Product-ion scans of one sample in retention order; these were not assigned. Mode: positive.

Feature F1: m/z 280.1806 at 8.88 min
121.0282 ... 54, 122.0312 ... 41, 149.0235 ... 985, 150.0267 ... 1000, 205.0864 ... 62, 206.0899 ... 145

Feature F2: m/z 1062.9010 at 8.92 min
413.2640 ... 107, 672.6240 ... 1000, 1045.8346 ... 20, 1062.8971 ... 697

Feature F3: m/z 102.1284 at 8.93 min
57.0728 ... 21, 58.0671 ... 57, 60.0476 ... 994, 60.0838 ... 293, 61.0677 ... 28, 74.0986 ... 31, 84.0826 ... 21, 102.1284 ... 1000

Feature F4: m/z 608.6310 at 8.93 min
268.2990 ... 243, 286.3128 ... 31, 340.3576 ... 72, 590.6229 ... 230, 591.5949 ... 12, 591.6188 ... 17, 606.6984 ... 6, 608.6307 ... 1000

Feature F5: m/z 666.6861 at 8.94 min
59.0621 ... 48, 278.2761 ... 16, 279.2849 ... 32, 298.3035 ... 24, 369.3454 ... 53, 369.3638 ... 47, 497.2762 ... 25, 553.3317 ... 33, 554.3348 ... 22, 608.6364 ... 19, 610.3770 ... 14, 610.4080 ... 49, 618.6568 ... 19, 630.6622 ... 21, 631.5479 ... 36, 631.5950 ... 38, 648.6625 ... 267, 649.6037 ... 19, 649.6473 ... 21, 649.6671 ... 22, 656.6261 ... 29, 666.6774 ... 1000

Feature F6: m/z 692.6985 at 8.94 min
59.0631 ... 72, 301.1404 ... 140, 302.1470 ... 91, 339.2899 ... 15, 393.3315 ... 17, 413.2666 ... 268, 414.2696 ... 496, 619.5159 ... 11, 634.6628 ... 23, 657.5719 ... 16, 674.6813 ... 11, 675.6472 ... 15, 692.6996 ... 1000

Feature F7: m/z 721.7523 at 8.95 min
59.0620 ... 65, 88.1133 ... 233, 369.3599 ... 13, 370.3552 ... 41, 392.2956 ... 12, 397.2759 ... 25, 424.3581 ... 11, 424.3875 ... 12, 447.3531 ... 13, 448.3344 ... 13, 451.2129 ... 30, 580.5415 ... 50, 616.6282 ... 26, 634.6500 ... 119, 686.5438 ... 11, 686.6230 ... 44, 704.6360 ... 11, 721.7549 ... 1000

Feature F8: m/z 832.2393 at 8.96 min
147.0635 ... 6, 207.0311 ... 9, 221.0836 ... 38, 266.9984 ... 13, 281.0516 ... 71, 295.1028 ... 10, 326.9640 ... 7, 341.0187 ... 22, 355.0706 ... 209, 400.9820 ... 8, 415.0374 ... 24, 429.0895 ... 38, 503.1103 ... 32, 577.1269 ... 13, 649.5106 ... 6, 773.4946 ... 6, 815.2042 ... 12, 832.2399 ... 1000

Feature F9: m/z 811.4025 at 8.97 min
184.0730 ... 200, 185.0794 ... 11, 693.3276 ... 10, 693.3534 ... 23, 709.3781 ... 329, 751.6331 ... 15, 794.6244 ... 11, 811.4069 ... 1000

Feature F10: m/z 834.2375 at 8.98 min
184.0735 ... 42, 221.0867 ... 27, 222.0867 ... 9, 281.0514 ... 34, 282.0530 ... 15, 283.0500 ... 11, 341.0151 ... 9, 343.0154 ... 10, 355.0702 ... 80, 356.0692 ... 35, 357.0674 ... 63, 415.0350 ... 11, 417.0397 ... 10, 429.0960 ... 9, 431.0892 ... 17, 505.0989 ... 11, 537.4579 ... 18, 547.4644 ... 10, 561.4557 ... 11, 579.1273 ... 16, 589.4799 ... 9, 834.2413 ... 1000

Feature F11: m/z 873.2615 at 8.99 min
59.0627 ... 44, 184.0731 ... 33, 574.4454 ... 6, 574.4612 ... 7, 574.5010 ... 8, 575.4852 ... 5, 576.4843 ... 21, 576.5060 ... 10, 599.4962 ... 7, 600.5167 ... 7, 786.5958 ... 125, 814.5795 ... 12, 815.6760 ... 7, 855.6879 ... 6, 855.7563 ... 8, 856.6679 ... 6, 856.7185 ... 33, 873.2601 ... 1000

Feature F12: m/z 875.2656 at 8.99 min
59.0628 ... 54, 184.0734 ... 35, 185.0855 ... 16, 575.5099 ... 35, 577.5213 ... 18, 578.5264 ... 18, 601.5179 ... 15, 602.5203 ... 44, 686.6534 ... 22, 758.5633 ... 21, 760.5782 ... 12, 787.6141 ... 26, 788.6154 ... 99, 790.6076 ... 12, 815.4872 ... 12, 815.5374 ... 12, 815.6428 ... 17, 840.6904 ... 21, 840.7209 ... 19, 857.6786 ... 12, 858.7146 ... 12, 875.2662 ... 1000

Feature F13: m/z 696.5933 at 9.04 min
293.2078 ... 134, 311.2196 ... 165, 339.2954 ... 67, 369.3509 ... 1000, 370.3527 ... 219, 397.3236 ... 219, 398.3681 ... 81, 409.3155 ... 105, 423.3559 ... 115, 495.4444 ... 156, 537.4880 ... 143, 579.5162 ... 92, 579.5442 ... 103, 581.5341 ... 998, 581.5678 ... 110, 591.5188 ... 115, 652.6505 ... 92, 661.6060 ... 145, 678.6746 ... 959, 679.5481 ... 106, 679.6508 ... 94, 686.6261 ... 101

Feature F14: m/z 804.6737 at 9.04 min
88.1128 ... 28, 184.0740 ... 24, 301.1359 ... 26, 302.1512 ... 23, 413.2627 ... 1000, 414.2663 ... 890, 493.4174 ... 61, 495.4446 ... 128, 547.4604 ... 21, 573.4752 ... 47, 573.4985 ... 24, 575.5060 ... 210, 577.5170 ... 37, 621.4830 ... 130, 686.6366 ... 40, 744.6171 ... 24, 745.4742 ... 137, 745.5033 ... 60, 787.6320 ... 51, 804.6714 ... 767

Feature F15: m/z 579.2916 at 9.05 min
301.1408 ... 1000, 579.2923 ... 193

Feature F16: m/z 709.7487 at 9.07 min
88.1116 ... 242, 177.0993 ... 44, 339.2835 ... 28, 340.2883 ... 37, 369.3559 ... 32, 409.3601 ... 40, 409.3730 ... 118, 410.3568 ... 81, 410.3768 ... 54, 429.3776 ... 114, 437.3560 ... 31, 550.5036 ... 31, 552.5056 ... 31, 622.6566 ... 96, 646.6275 ... 34, 646.6521 ... 49, 669.2510 ... 26, 674.6064 ... 85, 674.6430 ... 100, 691.6036 ... 61, 692.6061 ... 35, 709.7527 ... 1000

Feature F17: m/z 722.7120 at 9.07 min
59.0627 ... 68, 369.3534 ... 16, 423.3504 ... 14, 425.3647 ... 33, 435.3516 ... 7, 449.3707 ... 22, 452.2269 ... 6, 463.3749 ... 6, 477.3922 ... 6, 521.4521 ... 8, 575.4822 ... 7, 575.5101 ... 17, 581.5602 ... 6, 646.6418 ... 8, 646.6652 ... 10, 664.6491 ... 6, 687.6842 ... 10, 704.6837 ... 8, 705.4799 ... 22, 705.6319 ... 8, 720.3832 ... 7, 722.7115 ... 1000

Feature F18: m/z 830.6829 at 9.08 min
88.1129 ... 16, 184.0728 ... 55, 519.4390 ... 120, 521.4565 ... 70, 543.4401 ... 18, 545.4595 ... 23, 547.4680 ... 35, 571.4706 ... 17, 573.4865 ... 29, 574.4924 ... 9, 599.4960 ... 51, 600.5126 ... 8, 601.5131 ... 54, 601.5331 ... 24, 601.5640 ... 13, 647.5092 ... 26, 771.5086 ... 30, 772.5714 ... 20, 813.6554 ... 28, 828.0379 ... 11, 828.0846 ... 9, 830.6912 ... 1000

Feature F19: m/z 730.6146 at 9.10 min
161.1324 ... 31, 184.0747 ... 44, 203.1809 ... 22, 233.2259 ... 34, 257.2216 ... 21, 259.2440 ... 25, 327.2236 ... 21, 367.3362 ... 36, 369.3504 ... 1000, 695.5699 ... 208, 730.6047 ... 631

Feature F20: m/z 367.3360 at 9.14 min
88.1130 ... 1000, 89.1162 ... 330, 133.1009 ... 21, 145.1009 ... 37, 159.1142 ... 21, 280.0959 ... 22, 322.3122 ... 44, 367.3360 ... 485

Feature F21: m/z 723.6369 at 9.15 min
59.0624 ... 72, 328.9977 ... 6, 423.3598 ... 9, 424.3419 ... 14, 452.3889 ... 7, 495.2693 ... 25, 508.4183 ... 8, 522.4563 ... 17, 551.2971 ... 9, 551.3247 ... 19, 564.5089 ... 28, 607.3804 ... 38, 607.4000 ... 29, 607.4564 ... 8, 608.5596 ... 10, 608.5770 ... 10, 636.6564 ... 6, 663.4478 ... 219, 706.4886 ... 40, 706.5103 ... 7, 721.3430 ... 11, 723.6325 ... 1000

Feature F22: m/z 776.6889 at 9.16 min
88.0781 ... 11, 88.1135 ... 132, 184.0697 ... 12, 385.2769 ... 8, 445.2030 ... 22, 478.3840 ... 19, 577.4790 ... 14, 640.6475 ... 33, 715.4529 ... 5, 716.4329 ... 8, 716.4657 ... 39, 759.5737 ... 11, 759.6437 ... 16, 759.7400 ... 16, 776.6849 ... 1000

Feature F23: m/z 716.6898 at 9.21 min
59.0631 ... 162, 716.6918 ... 1000

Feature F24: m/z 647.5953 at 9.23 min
175.1476 ... 62, 189.1635 ... 55, 279.2316 ... 586, 287.2735 ... 68, 317.2477 ... 73, 319.2679 ... 66, 329.2591 ... 89, 345.2800 ... 60, 359.2942 ... 255, 367.3304 ... 156, 369.3528 ... 1000, 371.2910 ... 137, 373.3077 ... 64, 385.3118 ... 84, 413.3369 ... 62, 439.3546 ... 120, 441.2881 ... 58, 441.3709 ... 72, 463.4377 ... 58, 477.4415 ... 74, 535.4501 ... 101, 645.5219 ... 75

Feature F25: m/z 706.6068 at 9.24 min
147.1190 ... 38, 184.0729 ... 37, 273.2451 ... 32, 287.2723 ... 38, 303.2306 ... 47, 367.3371 ... 582, 368.1851 ... 37, 369.3532 ... 1000, 371.3592 ... 48, 385.3400 ... 88, 431.3797 ... 23, 591.5656 ... 41, 629.5480 ... 28, 671.4103 ... 43, 671.5800 ... 300, 671.6666 ... 36, 688.5835 ... 112, 688.6342 ... 44, 688.6851 ... 77, 689.6266 ... 36, 689.6618 ... 22, 689.6826 ... 22

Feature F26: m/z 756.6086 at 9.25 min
184.0740 ... 13, 337.2423 ... 148, 360.3355 ... 7, 397.2969 ... 8, 416.3107 ... 10, 633.5341 ... 9, 696.5875 ... 269, 756.6057 ... 1000

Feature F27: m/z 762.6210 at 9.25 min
184.0748 ... 44, 463.3774 ... 321, 465.3937 ... 457, 467.4101 ... 34, 489.3990 ... 35, 491.4129 ... 181, 517.4238 ... 49, 519.4460 ... 57, 545.4553 ... 75, 547.4752 ... 47, 573.4852 ... 149, 575.5058 ... 31, 578.5247 ... 27, 579.5326 ... 31, 601.5166 ... 383, 680.6193 ... 1000, 702.6021 ... 68, 745.6356 ... 100

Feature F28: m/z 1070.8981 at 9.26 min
413.2649 ... 695, 414.2740 ... 17, 607.3915 ... 15, 663.4610 ... 71, 680.6214 ... 667, 1070.8877 ... 1000

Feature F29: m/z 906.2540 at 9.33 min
59.0626 ... 8, 184.0722 ... 6, 207.0329 ... 7, 221.0848 ... 25, 266.9979 ... 8, 281.0507 ... 27, 295.1038 ... 10, 341.0188 ... 33, 355.0701 ... 93, 400.9883 ... 5, 415.0382 ... 7, 429.0890 ... 138, 503.1089 ... 14, 575.4946 ... 6, 577.5209 ... 5, 603.5270 ... 13, 604.5302 ... 12, 623.5103 ... 16, 624.4920 ... 5, 871.7908 ... 6, 889.2321 ... 10, 906.2594 ... 1000

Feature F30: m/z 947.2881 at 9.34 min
59.0628 ... 30, 503.3719 ... 10, 665.5178 ... 9, 887.5883 ... 11, 947.2821 ... 1000

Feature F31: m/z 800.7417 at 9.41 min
184.0731 ... 30, 236.2334 ... 23, 264.2692 ... 177, 502.4974 ... 145, 522.5215 ... 50, 543.4409 ... 49, 573.4896 ... 29, 599.5072 ... 37, 718.5959 ... 20, 782.7344 ... 1000, 798.1775 ... 20, 800.7495 ... 520

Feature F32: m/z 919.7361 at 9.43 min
601.5167 ... 71, 602.5195 ... 149, 603.5322 ... 28, 604.5306 ... 69, 620.5217 ... 9, 637.4788 ... 8, 866.7722 ... 9, 884.7774 ... 175, 902.7861 ... 31, 919.7312 ... 1000

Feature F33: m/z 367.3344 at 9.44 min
88.1136 ... 1000, 89.1165 ... 361, 322.3173 ... 30, 367.3353 ... 293

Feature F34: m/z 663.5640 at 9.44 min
135.1181 ... 18, 161.1326 ... 33, 179.1411 ... 21, 277.2115 ... 86, 294.2184 ... 18, 295.2267 ... 299, 369.3529 ... 745, 383.1267 ... 19, 383.1454 ... 38, 439.2065 ... 164, 493.6833 ... 25, 495.2680 ... 685, 549.5563 ... 20, 551.3318 ... 611, 607.3927 ... 816, 661.3340 ... 22, 663.5655 ... 1000

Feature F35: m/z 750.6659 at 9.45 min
88.1136 ... 155, 339.2871 ... 10, 451.3829 ... 55, 453.3874 ... 10, 453.4214 ... 10, 463.3750 ... 11, 465.3975 ... 14, 477.3943 ... 102, 479.4113 ... 75, 491.4116 ... 44, 493.4184 ... 20, 505.4315 ... 55, 509.4768 ... 17, 521.4580 ... 31, 549.4807 ... 480, 563.5025 ... 100, 577.5164 ... 41, 591.5478 ... 10, 715.6629 ... 25, 732.4928 ... 13, 732.7261 ... 19, 750.6565 ... 1000

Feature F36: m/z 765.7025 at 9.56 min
465.3949 ... 268, 466.3933 ... 402, 467.4064 ... 463, 468.4099 ... 685, 491.4097 ... 519, 492.4152 ... 1000, 493.4233 ... 160, 494.4278 ... 255, 496.4408 ... 111, 519.4402 ... 138, 520.4435 ... 310, 521.4626 ... 67, 522.4582 ... 164, 547.4792 ... 61, 548.4754 ... 243, 549.4913 ... 126, 550.4895 ... 397, 575.5044 ... 271, 576.5058 ... 936, 577.5199 ... 103, 578.5208 ... 354, 604.5432 ... 172

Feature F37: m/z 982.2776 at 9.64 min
221.0862 ... 15, 281.0526 ... 34, 282.0496 ... 14, 283.0497 ... 9, 341.0089 ... 6, 341.0246 ... 9, 355.0678 ... 22, 356.0686 ... 13, 357.0671 ... 18, 417.0470 ... 6, 429.0917 ... 31, 430.0883 ... 24, 431.0887 ... 25, 503.1068 ... 24, 504.1125 ... 19, 505.1005 ... 21, 638.4713 ... 6, 897.6921 ... 194, 900.7178 ... 9, 938.6714 ... 11, 965.2418 ... 7, 982.2762 ... 1000

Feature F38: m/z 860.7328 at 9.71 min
313.2766 ... 14, 549.4870 ... 248, 551.5024 ... 586, 573.4832 ... 16, 575.5067 ... 20, 577.5172 ... 64, 587.4738 ... 41, 603.5304 ... 28, 825.7023 ... 21, 843.7029 ... 156, 860.7266 ... 1000

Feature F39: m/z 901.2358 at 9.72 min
59.0626 ... 43, 102.1301 ... 54, 301.2372 ... 28, 577.5076 ... 28, 596.7649 ... 145, 596.7865 ... 113, 597.7803 ... 179, 599.4699 ... 44, 602.5195 ... 51, 611.8768 ... 46, 612.8749 ... 208, 613.8935 ... 83, 615.4948 ... 63, 619.5432 ... 69, 743.5890 ... 31, 786.6112 ... 32, 883.7338 ... 62, 883.8098 ... 55, 884.6634 ... 82, 884.7081 ... 51, 901.2269 ... 1000

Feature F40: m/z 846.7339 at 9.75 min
546.4542 ... 30, 547.4631 ... 24, 548.4628 ... 36, 548.4958 ... 12, 549.4760 ... 60, 550.4849 ... 30, 551.4873 ... 30, 571.4592 ... 18, 573.4414 ... 10, 573.4842 ... 21, 575.4781 ... 10, 577.5115 ... 14, 599.5127 ... 13, 600.4871 ... 19, 600.5056 ... 12, 601.5038 ... 36, 602.5140 ... 20, 604.5468 ... 10, 759.5747 ... 34, 828.6918 ... 19, 829.7051 ... 137, 846.7319 ... 1000

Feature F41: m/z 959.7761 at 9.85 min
59.0630 ... 37, 599.5012 ... 5, 874.6963 ... 65, 899.7057 ... 114, 901.7158 ... 69, 956.7383 ... 5, 959.7805 ... 1000

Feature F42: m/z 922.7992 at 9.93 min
338.2771 ... 75, 573.4873 ... 84, 574.4883 ... 196, 575.4907 ... 190, 599.4999 ... 300, 600.5040 ... 819, 601.5083 ... 852, 602.5186 ... 106, 603.5232 ... 111, 622.4948 ... 86, 623.4946 ... 212, 624.5048 ... 431, 625.5070 ... 576, 626.5180 ... 213, 627.5199 ... 243, 648.5052 ... 101, 649.5079 ... 154, 650.5143 ... 77, 651.5226 ... 103, 887.7377 ... 78, 905.7467 ... 1000, 919.8231 ... 79

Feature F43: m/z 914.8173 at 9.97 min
88.1132 ... 48, 577.5161 ... 25, 601.5145 ... 72, 603.5318 ... 1000, 615.4949 ... 83, 897.7514 ... 264

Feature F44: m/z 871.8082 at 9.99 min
261.2210 ... 132, 262.2249 ... 66, 263.2374 ... 51, 313.2733 ... 52, 317.2476 ... 44, 337.2740 ... 45, 571.4708 ... 161, 572.4739 ... 281, 573.4846 ... 503, 574.4874 ... 665, 575.4998 ... 521, 576.5032 ... 654, 578.5195 ... 42, 597.4847 ... 471, 598.4884 ... 686, 599.5013 ... 257, 600.5031 ... 421, 601.5186 ... 53, 602.5210 ... 127, 836.7188 ... 217, 854.7276 ... 1000, 868.9759 ... 72

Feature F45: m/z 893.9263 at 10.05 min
88.1129 ... 379, 549.4868 ... 1000, 573.4927 ... 178, 576.5032 ... 340, 577.5079 ... 366, 578.5185 ... 856, 579.5332 ... 258, 580.5291 ... 186, 594.5145 ... 246, 597.4880 ... 145, 604.5300 ... 229, 605.5391 ... 502, 606.5256 ... 157, 606.5486 ... 364, 620.5254 ... 204, 621.4872 ... 191, 623.4801 ... 168, 828.6680 ... 246, 858.7164 ... 257, 876.7711 ... 893, 877.7294 ... 253, 891.6818 ... 187

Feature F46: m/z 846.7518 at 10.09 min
211.2049 ... 30, 237.2206 ... 32, 245.2259 ... 39, 263.2363 ... 128, 265.2519 ... 46, 285.2422 ... 37, 313.2732 ... 33, 319.2626 ... 26, 337.2727 ... 27, 339.2885 ... 38, 547.4683 ... 908, 549.4839 ... 1000, 551.5024 ... 21, 573.4836 ... 795, 575.4989 ... 835, 577.5142 ... 47, 601.5142 ... 971, 603.5291 ... 100, 811.7145 ... 89, 829.7241 ... 515, 844.0485 ... 76, 846.7496 ... 928

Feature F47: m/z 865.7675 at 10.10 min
88.1128 ... 176, 264.2707 ... 34, 549.4861 ... 49, 550.4885 ... 188, 551.5032 ... 578, 552.5075 ... 1000, 561.4743 ... 35, 563.5074 ... 42, 566.4849 ... 50, 576.5087 ... 41, 577.5198 ... 319, 578.5208 ... 719, 579.5333 ... 59, 580.5387 ... 139, 591.4992 ... 42, 599.4926 ... 34, 606.5651 ... 63, 848.7409 ... 109, 848.7733 ... 105, 862.8940 ... 38

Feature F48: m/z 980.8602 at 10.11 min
102.1281 ... 158, 980.8553 ... 1000

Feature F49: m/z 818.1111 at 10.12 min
184.0718 ... 1000, 233.1853 ... 250, 518.5118 ... 249, 519.4426 ... 373, 521.4744 ... 997, 545.4582 ... 957, 549.4836 ... 512, 551.4887 ... 385, 551.5169 ... 257, 573.4752 ... 262, 573.4963 ... 262, 573.5140 ... 392, 575.5015 ... 917, 577.5417 ... 263, 760.5754 ... 151, 800.7409 ... 464

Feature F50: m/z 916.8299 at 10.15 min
59.0631 ... 6, 88.1136 ... 263, 264.2685 ... 10, 575.5063 ... 8, 577.5148 ... 14, 601.5119 ... 69, 603.5341 ... 228, 605.5484 ... 181, 612.6103 ... 14, 615.4909 ... 7, 617.5150 ... 17, 856.7373 ... 8, 898.8605 ... 7, 899.7654 ... 63, 913.8937 ... 9, 916.8229 ... 1000

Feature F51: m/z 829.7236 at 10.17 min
239.2404 ... 9, 261.2198 ... 37, 313.2777 ... 22, 317.2520 ... 12, 499.4540 ... 14, 517.4504 ... 6, 523.4735 ... 6, 547.4738 ... 6, 549.4608 ... 7, 549.4872 ... 14, 551.5013 ... 136, 573.4869 ... 257, 575.4969 ... 23, 577.5344 ... 6, 591.4893 ... 6, 591.5151 ... 6, 601.5126 ... 32, 601.5390 ... 17, 811.7173 ... 77, 811.7535 ... 10, 827.0734 ... 7, 829.7239 ... 1000

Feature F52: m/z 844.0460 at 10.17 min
163.1505 ... 67, 184.0787 ... 142, 233.1862 ... 1000, 547.4671 ... 245, 549.4990 ... 184, 571.4590 ... 501, 826.6561 ... 452, 827.7199 ... 452

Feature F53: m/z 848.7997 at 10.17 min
261.2211 ... 36, 547.4723 ... 92, 548.4764 ... 241, 549.4823 ... 354, 550.4901 ... 430, 551.4963 ... 540, 552.5068 ... 379, 553.5103 ... 383, 573.4872 ... 247, 574.4916 ... 810, 575.4958 ... 1000, 576.5073 ... 340, 577.5107 ... 408, 578.5229 ... 87, 579.5255 ... 101, 601.5203 ... 39, 602.5214 ... 163, 603.5266 ... 231, 604.5388 ... 47, 605.5377 ... 75, 813.7215 ... 110, 831.7337 ... 362

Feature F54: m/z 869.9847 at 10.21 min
264.2681 ... 373, 549.4860 ... 244, 551.5075 ... 881, 571.4506 ... 249, 571.4792 ... 299, 573.4852 ... 874, 575.5021 ... 968, 577.5123 ... 426, 580.5499 ... 452, 587.6091 ... 152, 595.5236 ... 203, 597.4780 ... 764, 599.4900 ... 230, 599.5114 ... 664, 603.5013 ... 154, 603.5360 ... 358, 782.5513 ... 496, 835.7375 ... 181, 852.7050 ... 456, 852.7524 ... 183, 853.7108 ... 1000, 853.7437 ... 518

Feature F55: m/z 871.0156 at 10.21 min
233.1906 ... 144, 261.2242 ... 133, 313.2718 ... 84, 523.4638 ... 115, 549.4836 ... 342, 550.4871 ... 67, 551.5020 ... 296, 571.4590 ... 253, 571.4934 ... 69, 573.4875 ... 918, 575.5011 ... 804, 575.5342 ... 82, 577.5273 ... 196, 597.4913 ... 1000, 598.4966 ... 73, 599.5044 ... 597, 603.5363 ... 211, 625.5185 ... 66, 835.7164 ... 154, 852.8485 ... 67, 853.7250 ... 890, 854.7484 ... 103

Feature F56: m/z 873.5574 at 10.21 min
243.2104 ... 39, 261.2210 ... 127, 262.2247 ... 49, 263.2370 ... 81, 313.2736 ... 72, 314.2773 ... 41, 339.2892 ... 49, 573.4852 ... 501, 574.4886 ... 622, 575.4995 ... 721, 576.5030 ... 843, 577.5159 ... 532, 578.5192 ... 630, 599.5001 ... 724, 600.5040 ... 882, 601.5193 ... 183, 602.5182 ... 340, 604.5368 ... 46, 838.7340 ... 218, 855.7393 ... 45, 856.7419 ... 1000, 870.9833 ... 73

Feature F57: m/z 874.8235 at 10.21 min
261.2209 ... 84, 262.2242 ... 72, 263.2346 ... 61, 264.2404 ... 39, 313.2743 ... 49, 314.2761 ... 44, 339.2868 ... 38, 573.4872 ... 211, 574.4901 ... 597, 575.4959 ... 796, 576.5040 ... 885, 577.5087 ... 970, 578.5205 ... 629, 579.5238 ... 634, 599.5031 ... 350, 600.5051 ... 892, 601.5082 ... 992, 602.5219 ... 193, 603.5234 ... 235, 839.7373 ... 192, 857.7469 ... 1000, 871.9767 ... 65

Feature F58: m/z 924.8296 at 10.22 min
575.5020 ... 118, 576.5063 ... 285, 577.5148 ... 581, 578.5208 ... 1000, 579.5240 ... 867, 599.5003 ... 220, 601.5174 ... 378, 602.5217 ... 170, 603.5251 ... 212, 604.5345 ... 81, 623.4988 ... 120, 624.5052 ... 257, 625.5142 ... 646, 626.5184 ... 78, 627.5325 ... 632, 629.5447 ... 176, 649.5154 ... 82, 650.5211 ... 315, 651.5245 ... 421, 889.7548 ... 94, 907.7689 ... 954, 921.8324 ... 79

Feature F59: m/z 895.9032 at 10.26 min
88.1126 ... 469, 89.1172 ... 140, 313.2766 ... 100, 551.5002 ... 1000, 575.5054 ... 173, 577.5073 ... 101, 578.5211 ... 323, 579.5248 ... 345, 580.5309 ... 312, 592.8347 ... 131, 597.4999 ... 108, 598.4939 ... 110, 599.4999 ... 207, 600.5164 ... 119, 601.5182 ... 119, 607.5632 ... 112, 614.6129 ... 96, 623.5005 ... 527, 827.7278 ... 246, 829.7263 ... 105, 878.7446 ... 251, 879.7347 ... 196

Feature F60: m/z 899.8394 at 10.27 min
261.2212 ... 94, 262.2249 ... 44, 339.2895 ... 79, 340.2927 ... 46, 575.5028 ... 172, 576.5063 ... 278, 577.5176 ... 148, 578.5210 ... 252, 597.4871 ... 111, 598.4904 ... 221, 599.5013 ... 652, 600.5039 ... 886, 601.5173 ... 483, 602.5196 ... 691, 603.5333 ... 463, 604.5352 ... 671, 625.5181 ... 204, 626.5214 ... 424, 628.5366 ... 56, 864.7512 ... 213, 882.7598 ... 1000, 896.9177 ... 72

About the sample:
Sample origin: Homo sapiens
Method: reversed-phase LC-MS QTOF positive mode
Material: plasma
Neuropathy: Neuropathy
Clinical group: Diabetic
Project: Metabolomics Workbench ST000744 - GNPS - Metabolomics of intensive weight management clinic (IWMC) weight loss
